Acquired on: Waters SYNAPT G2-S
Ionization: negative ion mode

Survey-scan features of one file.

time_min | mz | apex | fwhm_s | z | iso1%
12.13 | 145.096 | 1.7e2 | 29 | - | -
12.13 | 453.373 | 1.6e2 | 23 | - | -
12.13 | 383.131 | 1.5e2 | 35 | - | -
12.13 | 220.151 | 1.4e2 | 26 | - | -
12.18 | 684.377 | 1.6e2 | 23 | - | -
12.18 | 612.353 | 1.4e2 | 32 | - | -
12.23 | 261.037 | 2.0e2 | 93 | - | -
12.23 | 337.161 | 2.0e2 | 52 | - | -
12.23 | 668.473 | 1.6e2 | 18 | - | -
12.23 | 441.186 | 1.5e2 | 17 | - | -
12.28 | 229.093 | 3.1e2 | 241 | - | -
12.28 | 299.183 | 2.5e2 | 41 | - | -
12.28 | 333.199 | 1.7e2 | 21 | - | -
12.28 | 244.985 | 1.6e2 | 23 | - | -
12.28 | 1066.559 | 1.4e2 | 24 | - | -
12.28 | 295.118 | 1.3e2 | 23 | - | -
12.28 | 69.008 | 1.3e2 | 26 | - | -
12.33 | 185.969 | 2.2e2 | 93 | - | -
12.33 | 176.967 | 1.7e2 | 29 | - | -
12.38 | 168.038 | 2.8e2 | 55 | - | -
12.38 | 792.426 | 2.8e2 | 15 | - | -
12.38 | 145.060 | 2.6e2 | 35 | - | -
12.38 | 136.901 | 2.3e2 | 52 | - | -
12.38 | 296.041 | 2.2e2 | 29 | - | -
12.38 | 263.132 | 2.1e2 | 35 | - | -
12.38 | 292.983 | 2.1e2 | 40 | - | -
12.38 | 267.123 | 1.9e2 | 73 | - | -
12.38 | 544.282 | 1.8e2 | 49 | - | -
12.38 | 533.351 | 1.8e2 | 18 | - | -
12.38 | 278.141 | 1.7e2 | 26 | - | -
12.38 | 231.103 | 1.7e2 | 29 | - | -
12.43 | 159.902 | 2.0e2 | 67 | - | -
12.43 | 131.003 | 2.0e2 | 50 | - | -
12.43 | 251.165 | 1.9e2 | 90 | - | -
12.43 | 367.274 | 1.9e2 | 21 | - | -
12.43 | 199.032 | 1.8e2 | 55 | - | -
12.43 | 683.375 | 1.7e2 | 18 | - | -
12.43 | 489.261 | 1.4e2 | 26 | - | -
12.43 | 805.557 | 1.4e2 | 18 | - | -
12.43 | 368.223 | 1.3e2 | 21 | - | -
12.49 | 239.066 | 2.4e2 | 87 | - | -
12.49 | 350.117 | 2.2e2 | 40 | - | -
12.49 | 806.353 | 2.0e2 | 79 | - | -
12.49 | 255.126 | 1.6e2 | 29 | - | -
12.49 | 641.587 | 1.3e2 | 26 | - | -
12.54 | 354.139 | 2.5e2 | 49 | - | -
12.54 | 737.504 | 2.2e2 | 35 | - | -
12.54 | 200.864 | 2.2e2 | 23 | - | -
12.54 | 738.429 | 1.9e2 | 49 | - | -
12.54 | 193.104 | 1.6e2 | 29 | - | -
12.54 | 397.142 | 1.6e2 | 35 | - | -
12.54 | 295.947 | 1.5e2 | 26 | - | -
12.54 | 209.100 | 1.3e2 | 29 | - | -
12.61 | 298.153 | 2.0e2 | 55 | - | -
12.61 | 571.311 | 1.6e2 | 17 | - | -
12.61 | 439.362 | 1.2e2 | 26 | - | -
12.66 | 259.039 | 2.2e2 | 43 | - | -
12.66 | 212.984 | 2.0e2 | 41 | - | -
12.66 | 337.230 | 2.0e2 | 87 | - | -
12.66 | 351.175 | 1.9e2 | 49 | - | -
12.66 | 155.960 | 1.9e2 | 43 | - | -
12.66 | 725.457 | 1.9e2 | 49 | - | -
12.66 | 134.058 | 1.7e2 | 38 | - | -
12.66 | 395.160 | 1.5e2 | 29 | - | -
12.66 | 516.309 | 1.5e2 | 29 | - | -
12.66 | 611.529 | 1.5e2 | 29 | - | -
12.72 | 395.376 | 2.2e2 | 90 | - | -
12.72 | 235.928 | 2.0e2 | 23 | - | -
12.72 | 331.115 | 1.8e2 | 32 | - | -
12.72 | 297.169 | 1.6e2 | 29 | - | -
12.72 | 323.162 | 1.6e2 | 35 | - | -
12.72 | 489.279 | 1.5e2 | 35 | - | -
12.72 | 338.118 | 1.4e2 | 32 | - | -
12.72 | 305.173 | 1.4e2 | 23 | - | -
12.72 | 614.358 | 1.3e2 | 29 | - | -
12.77 | 378.907 | 2.1e2 | 43 | - | -
12.77 | 237.082 | 2.0e2 | 32 | - | -
12.77 | 269.139 | 1.8e2 | 32 | - | -
12.77 | 240.030 | 1.7e2 | 58 | - | -
12.77 | 243.181 | 1.6e2 | 37 | - | -
12.77 | 968.589 | 1.2e2 | 18 | - | -
12.82 | 249.117 | 2.8e2 | 90 | - | -
12.82 | 461.143 | 2.2e2 | 24 | - | -
12.82 | 207.109 | 1.8e2 | 18 | - | -
12.82 | 199.105 | 1.8e2 | 46 | - | -
12.87 | 323.119 | 2.3e2 | 32 | - | -
12.87 | 69.008 | 2.1e2 | 41 | - | -
12.87 | 397.321 | 2.0e2 | 34 | - | -
12.87 | 182.017 | 1.8e2 | 29 | - | -
12.92 | 275.090 | 3.5e2 | 67 | - | -
12.92 | 510.288 | 2.4e2 | 35 | - | -
12.92 | 1032.493 | 1.6e2 | 38 | - | -
12.92 | 86.999 | 1.5e2 | 29 | - | -
12.92 | 251.020 | 1.4e2 | 24 | - | -
12.92 | 209.109 | 1.4e2 | 37 | - | -
12.92 | 159.076 | 1.3e2 | 12 | - | -
12.97 | 295.225 | 3.1e2 | 29 | - | -
12.97 | 157.910 | 2.1e2 | 29 | - | -
13.02 | 304.910 | 3.6e2 | 200 | - | -
13.02 | 239.034 | 2.7e2 | 20 | - | -
